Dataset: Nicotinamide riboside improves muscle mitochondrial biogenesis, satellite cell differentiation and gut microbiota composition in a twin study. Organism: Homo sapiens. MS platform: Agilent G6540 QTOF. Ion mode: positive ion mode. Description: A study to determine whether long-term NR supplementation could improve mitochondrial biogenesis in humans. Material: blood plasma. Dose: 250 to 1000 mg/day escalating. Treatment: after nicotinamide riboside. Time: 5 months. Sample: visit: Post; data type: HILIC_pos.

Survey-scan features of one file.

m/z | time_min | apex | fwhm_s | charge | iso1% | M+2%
243.135 | 0.79 | 7.1e2 | 7 | - | - | -
1474.082 | 0.79 | 5.2e2 | 2 | 1 | 118 | -
850.568 | 0.79 | 5.2e2 | 4 | - | - | -
347.315 | 0.79 | 4.3e2 | 6 | - | - | -
615.245 | 0.81 | 1.5e3 | 8 | - | - | -
441.789 | 0.81 | 9.2e2 | 4 | - | - | -
116.070 | 0.81 | 8.2e2 | 3 | - | - | -
364.248 | 0.81 | 6.6e2 | 5 | - | - | -
213.196 | 0.81 | 6.4e2 | 10 | - | - | -
234.221 | 0.81 | 6.2e2 | 27 | - | - | -
256.174 | 0.81 | 5.0e2 | 34 | - | - | -
848.467 | 0.81 | 4.6e2 | 6 | - | - | -
288.290 | 0.82 | 1.7e3 | 10 | - | - | -
515.413 | 0.82 | 1.3e3 | 18 | - | - | -
312.325 | 0.82 | 1.1e3 | 6 | - | - | -
351.332 | 0.82 | 7.2e2 | 4 | - | - | -
665.458 | 0.82 | 6.1e2 | 14 | - | - | -
428.378 | 0.82 | 5.6e2 | 7 | - | - | -
145.984 | 0.82 | 5.3e2 | 5 | - | - | -
257.176 | 0.83 | 1.8e3 | 2 | - | - | -
532.439 | 0.83 | 1.3e3 | 10 | - | - | -
377.326 | 0.83 | 1.2e3 | 19 | - | - | -
453.397 | 0.83 | 9.5e2 | 12 | - | - | -
282.279 | 0.83 | 9.1e2 | 17 | - | - | -
799.547 | 0.83 | 8.1e2 | 4 | - | - | -
322.285 | 0.83 | 7.4e2 | 36 | - | - | -
266.223 | 0.83 | 7.1e2 | 14 | - | - | -
58.065 | 0.83 | 6.5e2 | 4 | - | - | -
762.498 | 0.83 | 5.8e2 | 9 | 1 | 74 | -
422.346 | 0.83 | 5.2e2 | 13 | - | - | -
365.342 | 0.83 | 5.1e2 | 6 | - | - | -
688.515 | 0.83 | 4.1e2 | 6 | - | - | -
386.289 | 0.84 | 1.3e3 | 5 | - | - | -
333.300 | 0.84 | 8.3e2 | 19 | - | - | -
344.161 | 0.84 | 7.5e2 | 7 | - | - | -
716.347 | 0.84 | 7.2e2 | 4 | - | - | -
490.353 | 0.85 | 1.3e3 | 6 | - | - | -
682.364 | 0.85 | 1.3e3 | 5 | 1 | 51 | -
319.128 | 0.85 | 6.1e2 | 5 | - | - | -
109.076 | 0.85 | 5.5e2 | 12 | - | - | -
146.060 | 0.85 | 5.0e2 | 3 | - | - | -
454.377 | 0.85 | 4.9e2 | 3 | - | - | -
381.340 | 0.86 | 1.3e3 | 10 | - | - | -
565.567 | 0.86 | 7.8e2 | 6 | - | - | -
170.154 | 0.86 | 6.5e2 | 10 | - | - | -
516.416 | 0.86 | 5.6e2 | 12 | - | - | -
1358.820 | 0.86 | 5.0e2 | 4 | - | - | -
633.256 | 0.87 | 1.2e3 | 6 | - | - | -
747.573 | 0.87 | 1.2e3 | 2 | - | - | -
384.275 | 0.87 | 9.5e2 | 6 | - | - | -
470.385 | 0.87 | 9.3e2 | 7 | - | - | -
203.064 | 0.87 | 8.4e2 | 18 | - | - | -
466.356 | 0.87 | 7.8e2 | 5 | - | - | -
747.609 | 0.87 | 7.3e2 | 5 | - | - | -
601.472 | 0.87 | 4.8e2 | 8 | - | - | -
850.474 | 0.87 | 4.2e2 | 6 | - | - | -
138.092 | 0.88 | 2.2e3 | 4 | - | - | -
105.954 | 0.88 | 1.5e3 | 11 | - | - | -
199.128 | 0.88 | 9.5e2 | 12 | - | - | -
143.118 | 0.88 | 9.2e2 | 18 | - | - | -
409.371 | 0.88 | 7.8e2 | 37 | - | - | -
533.440 | 0.88 | 7.6e2 | 9 | - | - | -
364.142 | 0.88 | 6.8e2 | 9 | - | - | -
462.321 | 0.88 | 6.4e2 | 9 | - | - | -
289.292 | 0.88 | 5.4e2 | 10 | - | - | -
155.117 | 0.88 | 5.2e2 | 10 | - | - | -
444.366 | 0.89 | 1.7e3 | 4 | - | - | -
141.113 | 0.89 | 7.8e2 | 9 | - | - | -
257.224 | 0.89 | 7.4e2 | 9 | - | - | -
388.256 | 0.89 | 3.9e2 | 4 | - | - | -
336.216 | 0.90 | 2.1e3 | 3 | - | - | -
483.408 | 0.90 | 1.7e3 | 29 | - | - | -
438.322 | 0.90 | 1.3e3 | 5 | - | - | -
123.098 | 0.90 | 7.1e2 | 12 | - | - | -
102.091 | 0.90 | 6.9e2 | 3 | - | - | -
557.445 | 0.90 | 6.4e2 | 13 | - | - | -
346.132 | 0.90 | 6.2e2 | 8 | - | - | -
299.139 | 0.90 | 5.7e2 | 3 | - | - | -
702.534 | 0.90 | 4.9e2 | 4 | - | - | -
831.637 | 0.91 | 1.3e3 | 6 | - | - | -
537.535 | 0.91 | 1.3e3 | 16 | 1 | 37 | -
428.337 | 0.91 | 1.3e3 | 13 | - | - | -
835.662 | 0.91 | 9.5e2 | 7 | 1 | 52 | -
195.149 | 0.91 | 8.4e2 | 10 | - | - | -
239.148 | 0.91 | 8.2e2 | 7 | - | - | -
849.624 | 0.91 | 8.0e2 | 4 | - | - | -
755.358 | 0.91 | 6.4e2 | 4 | - | - | -
229.198 | 0.91 | 6.3e2 | 17 | - | - | -
631.239 | 0.91 | 6.1e2 | 5 | - | - | -
204.135 | 0.91 | 5.8e2 | 2 | - | - | -
829.620 | 0.91 | 5.6e2 | 4 | - | - | -
171.149 | 0.91 | 5.5e2 | 12 | - | - | -
123.096 | 0.91 | 5.2e2 | 10 | - | - | -
137.114 | 0.91 | 5.1e2 | 2 | - | - | -
392.247 | 0.91 | 3.9e2 | 4 | - | - | -
371.328 | 0.92 | 2.0e3 | 4 | - | - | -
833.650 | 0.92 | 1.8e3 | 6 | - | - | -
139.123 | 0.92 | 1.5e3 | 8 | - | - | -
227.154 | 0.92 | 9.1e2 | 4 | - | - | -
435.233 | 0.92 | 7.0e2 | 4 | - | - | -
825.679 | 0.92 | 6.9e2 | 6 | 1 | 59 | -
688.521 | 0.92 | 5.2e2 | 6 | - | - | -
791.608 | 0.92 | 4.4e2 | 6 | - | - | -
629.501 | 0.92 | 3.9e2 | 18 | - | - | -
315.135 | 0.93 | 1.8e3 | 3 | - | - | -
466.246 | 0.93 | 7.9e2 | 4 | - | - | -
793.610 | 0.93 | 7.9e2 | 5 | - | - | -
321.215 | 0.93 | 7.5e2 | 3 | - | - | -
391.285 | 0.93 | 7.1e2 | 7 | - | - | -
672.524 | 0.93 | 6.8e2 | 29 | - | - | -
738.355 | 0.93 | 5.8e2 | 4 | - | - | -
214.181 | 0.93 | 5.8e2 | 10 | - | - | -
428.383 | 0.93 | 5.0e2 | 13 | - | - | -
901.560 | 0.93 | 4.6e2 | 3 | - | - | -
172.097 | 0.93 | 4.5e2 | 5 | - | - | -
325.204 | 0.93 | 4.1e2 | 7 | - | - | -
771.635 | 0.94 | 1.9e3 | 6 | 1 | 61 | -
777.589 | 0.94 | 1.6e3 | 6 | 1 | 49 | -
132.102 | 0.94 | 1.5e3 | 37 | - | - | -
773.648 | 0.94 | 1.5e3 | 6 | - | - | -
527.434 | 0.94 | 1.4e3 | 19 | - | - | -
145.097 | 0.94 | 9.5e2 | 2 | - | - | -
128.071 | 0.94 | 7.4e2 | 4 | - | - | -
229.142 | 0.94 | 6.7e2 | 4 | - | - | -
243.207 | 0.94 | 5.8e2 | 18 | - | - | -
408.329 | 0.94 | 5.4e2 | 15 | - | - | -
319.284 | 0.94 | 5.1e2 | 10 | - | - | -
280.239 | 0.94 | 5.0e2 | 5 | - | - | -
819.630 | 0.94 | 4.4e2 | 6 | - | - | -
333.147 | 0.94 | 4.2e2 | 4 | - | - | -
334.305 | 0.94 | 4.0e2 | 7 | - | - | -
770.601 | 0.95 | 1.0e3 | 6 | - | - | -
182.985 | 0.95 | 9.9e2 | 13 | - | - | -
792.590 | 0.95 | 8.8e2 | 6 | - | - | -
259.174 | 0.95 | 7.7e2 | 2 | - | - | -
141.959 | 0.95 | 6.8e2 | 9 | - | - | -
734.618 | 0.95 | 6.6e2 | 8 | - | - | -
396.356 | 0.95 | 4.1e2 | 5 | - | - | -
813.618 | 0.96 | 2.0e3 | 4 | - | - | -
172.133 | 0.96 | 1.9e3 | 3 | - | - | -
192.139 | 0.96 | 1.9e3 | 11 | - | - | -
430.316 | 0.96 | 1.6e3 | 4 | 1 | 27 | -
644.494 | 0.96 | 7.6e2 | 79 | - | - | -
243.134 | 0.96 | 6.7e2 | 8 | - | - | -
139.051 | 0.96 | 4.5e2 | 5 | - | - | -
742.583 | 0.97 | 1.2e3 | 4 | - | - | -
226.180 | 0.97 | 1.1e3 | 17 | - | - | -
337.142 | 0.97 | 1.0e3 | 9 | - | - | -
312.158 | 0.97 | 1.0e3 | 11 | - | - | -
453.398 | 0.97 | 8.8e2 | 10 | - | - | -
451.166 | 0.97 | 8.4e2 | 4 | - | - | -
213.139 | 0.97 | 7.1e2 | 10 | - | - | -
378.322 | 0.97 | 7.0e2 | 4 | - | - | -
196.144 | 0.97 | 6.3e2 | 9 | - | - | -
133.080 | 0.97 | 5.8e2 | 4 | - | - | -
111.091 | 0.97 | 4.5e2 | 24 | - | - | -
365.140 | 0.97 | 4.1e2 | 3 | - | - | -
342.184 | 0.98 | 1.8e3 | 3 | - | - | -
336.321 | 0.98 | 1.7e3 | 20 | - | - | -
384.347 | 0.98 | 1.6e3 | 17 | 1 | 38 | -
471.196 | 0.98 | 1.4e3 | 2 | - | - | -
356.243 | 0.98 | 1.1e3 | 4 | - | - | -
707.594 | 0.98 | 7.7e2 | 8 | - | - | -
497.423 | 0.98 | 7.6e2 | 33 | - | - | -
767.598 | 0.98 | 6.2e2 | 4 | - | - | -
195.185 | 0.98 | 5.3e2 | 19 | - | - | -
410.344 | 0.98 | 5.1e2 | 11 | - | - | -
366.372 | 0.98 | 4.3e2 | 13 | - | - | -
435.179 | 0.98 | 4.1e2 | 5 | - | - | -
136.049 | 0.98 | 3.9e2 | 7 | - | - | -
743.604 | 0.99 | 2.2e3 | 5 | 1 | 60 | -
364.341 | 0.99 | 1.8e3 | 19 | - | - | -
257.157 | 0.99 | 7.7e2 | 2 | - | - | -
741.589 | 0.99 | 7.6e2 | 6 | - | - | -
257.222 | 0.99 | 6.9e2 | 5 | - | - | -
426.361 | 0.99 | 6.0e2 | 13 | - | - | -
440.380 | 0.99 | 5.5e2 | 10 | - | - | -
176.143 | 0.99 | 5.4e2 | 7 | - | - | -
854.451 | 0.99 | 4.7e2 | 3 | - | - | -
691.575 | 0.99 | 4.6e2 | 4 | - | - | -
199.179 | 0.99 | 4.4e2 | 9 | - | - | -
751.572 | 1.00 | 1.7e3 | 6 | 1 | 58 | -
745.618 | 1.00 | 1.6e3 | 5 | - | - | -
244.191 | 1.00 | 1.6e3 | 18 | - | - | -
116.071 | 1.00 | 1.3e3 | 5 | - | - | -
410.290 | 1.00 | 1.2e3 | 4 | - | - | -
301.119 | 1.00 | 1.1e3 | 16 | - | - | -
767.547 | 1.00 | 1.0e3 | 5 | - | - | -
713.558 | 1.00 | 8.0e2 | 4 | - | - | -
285.300 | 1.00 | 7.5e2 | 4 | - | - | -
218.077 | 1.00 | 6.7e2 | 16 | - | - | -
820.498 | 1.00 | 6.4e2 | 5 | - | - | -
347.316 | 1.00 | 5.6e2 | 7 | - | - | -
819.484 | 1.00 | 5.1e2 | 5 | - | - | -
798.598 | 1.00 | 5.0e2 | 2 | - | - | -
172.099 | 1.00 | 3.9e2 | 4 | - | - | -
311.313 | 1.01 | 1.3e3 | 5 | - | - | -
428.300 | 1.01 | 1.2e3 | 2 | - | - | -
828.434 | 1.01 | 8.7e2 | 10 | 1 | 42 | 59
173.165 | 1.01 | 6.4e2 | 4 | - | - | -
